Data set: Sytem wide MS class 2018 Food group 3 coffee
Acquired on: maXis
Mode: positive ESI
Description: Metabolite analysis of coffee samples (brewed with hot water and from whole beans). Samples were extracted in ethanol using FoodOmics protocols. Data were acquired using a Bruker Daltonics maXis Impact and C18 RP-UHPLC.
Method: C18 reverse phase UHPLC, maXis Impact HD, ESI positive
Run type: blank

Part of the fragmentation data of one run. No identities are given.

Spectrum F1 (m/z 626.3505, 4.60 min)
476.999:31 478.991:39 540.013:33 541.009:106 559.022:61 622.030:65 623.031:999 624.033:236 626.347:81

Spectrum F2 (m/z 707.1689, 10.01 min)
200.954:34 707.170:999

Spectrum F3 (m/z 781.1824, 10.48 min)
295.897:43 342.775:44 781.186:999

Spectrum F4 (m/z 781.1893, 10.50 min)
242.849:53 781.190:999

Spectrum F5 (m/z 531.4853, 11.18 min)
158.964:222 195.972:92 213.980:47 531.487:999

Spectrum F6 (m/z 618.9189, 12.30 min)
90.978:167 195.971:214 237.983:218 274.928:167 295.893:173 331.958:193 393.969:247 413.981:212 415.978:189 455.986:296 477.990:312 540.005:935 558.003:226 615.583:999 616.587:845

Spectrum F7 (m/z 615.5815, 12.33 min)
195.972:120 615.581:999

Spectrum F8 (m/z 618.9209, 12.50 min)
152.962:156 368.948:186 415.972:144 455.987:149 475.991:191 477.995:200 540.008:229 615.579:999 616.582:872

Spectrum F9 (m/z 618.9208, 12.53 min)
351.957:210 368.955:188 415.966:203 475.989:262 477.984:297 540.008:999 615.583:898 616.582:777

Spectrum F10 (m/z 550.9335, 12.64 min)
550.629:999 551.354:49

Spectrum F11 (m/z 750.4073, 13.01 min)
226.954:61 237.984:45 295.896:43 317.880:68 368.950:66 408.946:68 436.949:48 709.382:999 710.384:546 711.385:426 712.389:234

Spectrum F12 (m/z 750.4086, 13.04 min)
226.954:50 317.878:65 368.952:65 408.947:83 476.931:53 709.381:999 710.387:500 711.380:472 712.378:159

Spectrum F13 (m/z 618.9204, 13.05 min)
87.978:270 237.980:234 295.909:181 368.947:166 415.966:167 455.985:154 475.994:373 477.993:380 540.007:999 558.013:283 615.587:209
